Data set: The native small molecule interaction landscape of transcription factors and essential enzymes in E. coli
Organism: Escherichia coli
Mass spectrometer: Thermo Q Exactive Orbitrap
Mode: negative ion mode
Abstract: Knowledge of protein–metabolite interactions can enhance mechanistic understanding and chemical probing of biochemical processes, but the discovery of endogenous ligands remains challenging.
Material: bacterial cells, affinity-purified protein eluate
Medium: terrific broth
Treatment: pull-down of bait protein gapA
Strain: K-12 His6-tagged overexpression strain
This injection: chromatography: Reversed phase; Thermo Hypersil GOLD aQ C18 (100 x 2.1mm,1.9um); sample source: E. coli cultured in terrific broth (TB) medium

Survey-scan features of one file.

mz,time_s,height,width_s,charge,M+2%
149.096,449,5.5e4,11,-,-
343.230,449,5.4e4,59,-,-
281.103,449,4.2e4,8,-,-
337.184,450,9.7e4,9,-,-
223.133,450,7.2e4,36,-,-
365.176,452,7.1e4,7,-,-
285.243,452,6.1e4,11,-,-
169.016,452,5.7e4,68,-,-
465.101,452,4.0e4,5,-,-
409.166,453,1.1e5,7,-,-
468.243,453,7.1e4,8,-,-
387.184,453,6.9e4,5,-,-
708.454,453,6.5e4,6,-,-
673.358,453,6.5e4,5,-,-
311.974,453,6.4e4,41,-,-
177.091,453,4.4e4,24,-,-
119.024,453,3.4e4,6,-,-
731.477,454,1.2e5,7,1,-
499.149,454,5.3e4,6,-,-
471.073,454,4.4e4,5,-,-
219.102,455,1.0e5,8,-,-
297.279,455,9.1e4,7,-,-
283.191,455,4.4e4,105,-,-
164.060,456,6.6e4,17,-,-
451.378,456,5.3e4,5,-,-
299.026,457,1.4e5,43,-,-
327.253,457,3.9e4,23,-,-
173.117,459,3.6e4,12,-,-
401.327,459,3.3e4,10,-,-
335.171,460,8.8e4,83,-,-
653.300,460,5.5e4,5,-,-
443.301,460,4.5e4,7,-,-
125.096,460,4.1e4,91,-,-
391.251,460,3.4e4,14,-,-
313.238,461,1.4e5,5,-,-
439.379,461,1.2e5,8,-,-
470.261,461,1.0e5,24,1,-
439.125,461,6.8e4,6,-,-
136.039,461,3.6e4,385,-,-
274.138,462,3.5e4,13,-,-
509.420,464,7.7e4,11,-,-
367.231,464,4.9e4,7,-,-
203.146,464,3.8e4,10,-,-
459.202,465,1.2e5,7,-,-
247.173,465,4.7e4,19,-,-
252.059,466,7.8e4,5,-,-
223.797,466,5.1e4,38,-,-
132.922,466,4.8e4,12,-,-
179.070,466,4.7e4,391,-,-
182.045,466,4.5e4,18,-,-
397.187,466,3.3e4,10,-,-
132.867,467,8.3e4,67,-,-
207.087,467,8.2e4,6,-,-
200.055,467,7.0e4,56,-,-
219.087,467,6.5e4,171,-,-
349.186,467,6.3e4,63,-,-
498.255,467,6.0e4,16,-,-
453.394,467,6.0e4,5,-,-
247.082,467,5.8e4,56,-,-
194.045,467,4.2e4,22,-,-
399.238,467,4.2e4,8,-,-
123.080,467,4.0e4,20,-,-
364.270,468,1.3e5,12,-,-
417.211,468,7.1e4,8,-,-
230.945,468,5.5e4,50,-,-
551.176,468,4.6e4,20,-,-
375.024,469,6.1e4,45,-,-
311.113,469,5.5e4,48,-,-
241.180,469,5.4e4,11,-,-
174.076,469,4.4e4,319,-,-
357.246,469,4.1e4,12,-,-
174.954,469,4.0e4,23,-,-
177.091,471,3.7e4,20,-,-
240.058,472,1.1e5,6,-,-
202.071,472,5.8e4,103,-,-
107.024,472,5.3e4,17,-,-
401.181,472,4.8e4,22,-,-
196.061,472,4.7e4,20,-,-
383.171,472,3.9e4,7,-,-
315.075,473,1.3e5,5,-,-
166.039,473,1.0e5,11,-,-
167.037,473,7.2e4,6,-,-
185.100,473,4.5e4,53,-,-
247.009,474,8.4e4,33,-,-
355.285,474,7.7e4,11,-,-
405.213,474,6.3e4,50,-,-
475.178,474,6.2e4,29,-,-
210.076,474,5.6e4,88,-,-
172.060,474,5.0e4,35,-,-
227.055,474,4.7e4,32,-,-
231.050,474,4.1e4,23,-,-
319.140,474,4.0e4,29,-,-
295.118,474,3.4e4,12,-,-
160.060,475,1.3e5,52,-,-
165.018,475,1.1e5,348,-,-
244.997,475,9.1e4,25,-,-
345.246,475,8.5e4,34,-,-
317.037,475,7.5e4,28,-,-
154.050,475,5.7e4,40,-,-
305.124,475,5.3e4,67,-,-
401.218,475,5.2e4,69,-,-
136.990,475,5.1e4,32,-,-
293.124,475,5.0e4,36,-,-
371.207,475,4.8e4,31,-,-
201.039,475,4.8e4,40,-,-
407.229,475,4.8e4,39,-,-
158.045,475,4.8e4,25,-,-
170.118,475,4.6e4,13,-,-
465.270,475,4.5e4,10,-,-
341.124,475,4.0e4,8,-,-
261.189,477,6.7e4,24,-,-
226.072,477,4.8e4,34,-,-
375.166,477,4.4e4,16,-,-
155.946,477,4.0e4,10,-,-
163.112,478,1.3e5,11,-,-
232.924,480,4.7e4,14,-,-
481.426,484,9.6e4,8,-,-
125.899,484,9.0e4,8,-,-
389.076,484,8.2e4,24,-,-
264.160,484,4.8e4,6,-,-
108.995,484,4.6e4,18,-,-
281.103,484,4.2e4,10,-,-
200.173,484,3.6e4,7,-,-
551.467,489,7.2e4,7,-,-
421.244,489,4.4e4,7,-,-
417.212,489,4.4e4,6,-,-
235.170,490,1.3e5,11,-,-
299.258,491,5.0e4,6,-,-
167.033,491,4.8e4,19,-,-
162.055,491,4.7e4,10,-,-
311.974,491,3.9e4,14,-,-
271.154,492,5.5e4,29,-,-
170.045,492,5.4e4,136,-,-
373.045,493,1.0e5,13,-,-
421.281,495,1.2e5,11,-,-
231.050,495,4.6e4,6,-,-
257.066,495,4.3e4,48,-,-
289.220,496,8.4e4,25,-,-
216.095,496,7.0e4,25,-,-
381.337,496,6.0e4,8,-,-
301.093,496,5.0e4,55,-,-
445.260,496,4.7e4,17,-,-
327.108,496,4.5e4,8,-,-
339.290,496,4.5e4,11,-,-
246.106,496,4.4e4,14,-,-
189.076,497,5.6e4,62,-,-
125.899,498,7.6e4,11,-,-
431.228,498,6.4e4,50,-,-
226.071,498,4.7e4,6,-,-
220.178,499,6.7e4,270,-,-
275.204,499,6.6e4,48,-,-
265.034,499,6.4e4,14,-,-
387.166,499,5.4e4,33,-,-
243.159,501,7.0e4,54,-,-
311.223,501,6.7e4,49,-,-
197.117,501,5.9e4,30,-,-
274.138,501,5.1e4,19,-,-
179.070,502,6.0e4,31,-,-
523.473,503,9.1e4,7,-,-
125.096,503,5.4e4,31,-,-
325.165,504,6.8e4,46,-,-
297.170,504,6.6e4,41,-,-
361.186,504,5.3e4,68,-,-
343.303,505,1.3e5,36,-,-
355.339,506,1.3e5,14,-,-
141.091,506,7.5e4,117,-,-
191.107,506,6.7e4,36,-,-
237.113,506,6.6e4,52,-,-
138.055,506,6.6e4,38,-,-
411.347,508,1.3e5,16,-,-
211.060,508,7.5e4,9,-,-
339.181,508,7.0e4,30,-,-
403.234,509,8.2e4,28,-,-
373.045,509,7.3e4,7,-,-
371.207,510,9.6e4,26,-,-
332.287,510,9.5e4,33,-,-
198.113,510,9.1e4,26,-,-
155.001,511,1.1e5,50,-,-
125.899,511,7.5e4,12,-,-
243.160,511,7.2e4,8,-,-
303.236,512,1.2e5,34,-,-
341.251,512,8.8e4,65,-,-
200.055,512,8.1e4,23,-,-
593.514,512,7.8e4,7,-,-
261.098,512,7.7e4,9,-,-
401.291,513,1.1e5,36,-,-
401.181,513,7.8e4,22,-,-
525.218,515,1.2e5,24,-,-
467.250,515,1.2e5,33,-,-
178.843,515,1.1e5,5,-,-
173.956,515,1.0e5,17,-,-
216.087,515,9.0e4,31,-,-
216.095,515,9.0e4,10,-,-
339.145,515,8.8e4,25,-,-
171.084,515,8.7e4,19,-,-
131.070,515,7.4e4,18,-,-
467.304,516,9.7e4,10,-,-
716.523,516,9.0e4,26,-,-
415.233,516,8.0e4,51,-,-
401.254,517,1.2e5,48,-,-
327.108,517,9.7e4,12,-,-
315.181,517,9.2e4,35,-,-
374.272,518,1.0e5,29,-,-
172.097,518,8.5e4,39,-,-
433.298,519,1.0e5,12,-,-
151.075,519,8.5e4,65,-,-
383.352,520,1.2e5,7,-,-
613.288,520,1.2e5,13,-,-
261.134,520,1.1e5,73,-,-
231.123,520,9.6e4,9,-,-
556.303,520,9.5e4,9,-,-
151.987,520,8.8e4,33,-,-
138.969,520,8.7e4,13,-,-
390.257,522,1.4e5,47,-,-
275.149,522,1.0e5,47,-,-
369.192,522,9.5e4,12,-,-
417.286,522,9.1e4,28,-,-
302.985,523,1.2e5,53,-,-
357.319,523,1.2e5,40,-,-
189.076,523,9.4e4,7,-,-
226.071,523,8.4e4,5,-,-
299.026,524,1.2e5,17,-,-
358.278,524,1.1e5,19,-,-
283.082,524,1.0e5,15,-,-
295.121,525,1.2e5,7,-,-
529.267,525,1.2e5,52,-,-
461.257,525,1.1e5,34,-,-
216.095,525,9.6e4,5,-,-
110.023,525,7.8e4,8,-,-
267.124,526,1.2e5,62,-,-
387.166,526,1.0e5,22,-,-
408.205,529,1.3e5,36,-,-
152.985,529,1.1e5,38,-,-
648.418,530,1.0e5,19,-,-
641.572,531,1.1e5,32,-,-
281.102,531,9.1e4,9,-,-
509.242,532,1.3e5,13,-,-
528.247,532,1.2e5,48,-,-
715.591,532,1.2e5,33,-,-
477.289,532,1.2e5,43,-,-
325.165,532,1.2e5,20,-,-
168.019,532,1.1e5,49,-,-
389.181,532,1.1e5,45,-,-
482.303,532,1.0e5,21,-,-
199.133,532,1.0e5,15,-,-
172.097,532,9.4e4,12,-,-
619.299,532,9.1e4,12,-,-
198.113,534,1.1e5,10,-,-
203.055,534,1.1e5,65,-,-
122.023,534,1.0e5,476,-,-
369.191,534,9.0e4,15,-,-
349.241,535,1.2e5,10,-,-
385.186,535,1.2e5,52,-,-
169.016,535,1.1e5,34,-,-
244.118,537,1.4e5,63,-,-
243.051,537,1.2e5,43,-,-
387.166,537,1.1e5,34,-,-
311.113,537,9.8e4,47,-,-
183.010,537,9.8e4,9,-,-
327.108,537,9.7e4,13,-,-
616.318,537,9.1e4,8,-,-
153.018,538,9.1e4,19,-,-
203.092,540,1.3e5,125,-,-
195.102,540,1.3e5,28,-,-
401.181,540,1.2e5,16,-,-
339.290,540,1.2e5,44,-,-
229.144,540,1.1e5,49,-,-
795.569,540,1.1e5,15,-,-
479.286,540,1.0e5,21,-,-
261.134,540,9.6e4,6,-,-
355.140,540,9.3e4,14,-,-
325.129,542,1.0e5,13,-,-
165.018,542,9.9e4,9,-,-
183.102,544,1.3e5,63,-,-
355.176,544,1.2e5,62,-,-
271.155,544,9.9e4,9,-,-
152.985,546,1.1e5,34,-,-
361.186,546,1.0e5,15,-,-
247.118,548,1.1e5,27,-,-
447.260,549,1.2e5,21,-,-
283.191,552,1.1e5,94,-,-
275.150,552,1.1e5,47,-,-
194.045,552,1.0e5,9,-,-
503.226,554,1.4e5,38,-,-
143.047,554,1.1e5,14,-,-
526.270,554,1.0e5,9,-,-
271.013,554,9.8e4,8,-,-
327.190,554,9.0e4,7,-,-
404.327,554,8.8e4,14,-,-
216.095,555,1.2e5,64,-,-
261.134,555,9.5e4,12,-,-
179.070,556,8.5e4,7,-,-
135.893,557,1.3e5,15,-,-
282.146,557,1.1e5,6,-,-
373.150,557,9.8e4,32,-,-
507.263,557,9.4e4,9,-,-
425.231,559,1.3e5,35,-,-
198.113,559,1.2e5,35,-,-
765.578,559,8.6e4,10,-,-
616.319,560,1.1e5,15,-,-
130.050,560,1.1e5,23,-,-
415.233,560,1.0e5,23,-,-
172.097,560,9.4e4,22,-,-
369.155,560,8.8e4,13,-,-
515.298,560,8.2e4,9,-,-
163.075,561,1.1e5,58,-,-
181.086,561,1.0e5,8,-,-
158.081,564,1.1e5,6,-,-
361.150,564,9.7e4,5,-,-
118.013,566,1.1e5,36,-,-
429.212,566,8.6e4,12,-,-
125.899,568,1.3e5,10,-,-
299.026,568,1.2e5,14,-,-
479.286,568,1.1e5,8,-,-
341.124,568,1.1e5,64,-,-
659.294,568,1.0e5,12,-,-
305.123,568,1.0e5,15,-,-
347.262,568,9.9e4,12,-,-
431.192,568,9.7e4,7,-,-
533.333,569,1.2e5,9,-,-
339.290,569,1.1e5,7,-,-
675.326,569,1.0e5,20,-,-
717.570,569,1.0e5,8,-,-
333.155,570,1.3e5,15,-,-
821.456,570,1.2e5,8,-,-
246.106,570,1.2e5,14,-,-
355.139,570,1.1e5,20,-,-
134.864,573,1.3e5,23,-,-
172.097,573,9.9e4,8,-,-
214.024,574,1.2e5,30,-,-
319.139,574,1.2e5,9,-,-
149.002,574,1.2e5,36,-,-
389.181,574,1.1e5,44,-,-
573.268,574,9.0e4,13,-,-
154.050,575,1.4e5,43,-,-
521.314,575,1.1e5,29,-,-
315.181,575,1.0e5,10,-,-
329.143,575,1.0e5,7,-,-
271.154,575,9.7e4,7,-,-
369.241,576,1.3e5,29,-,-
129.091,577,1.1e5,10,-,-
169.032,578,1.1e5,10,-,-
220.082,579,1.1e5,19,-,-
161.893,581,1.0e5,8,-,-
241.217,581,8.4e4,8,-,-
507.263,582,1.1e5,7,-,-
445.241,582,1.1e5,21,-,-
283.082,582,1.1e5,37,-,-
158.892,582,9.3e4,8,-,-
243.051,582,8.8e4,16,-,-
257.066,583,1.2e5,14,-,-
325.129,583,1.1e5,7,-,-
152.985,584,1.2e5,13,-,-
402.006,586,8.8e4,14,-,-
231.123,590,1.1e5,9,-,-
146.023,590,9.2e4,17,-,-
465.340,591,1.1e5,6,-,-
369.155,592,1.3e5,17,-,-
541.250,592,1.3e5,6,-,-
521.314,592,1.1e5,7,-,-
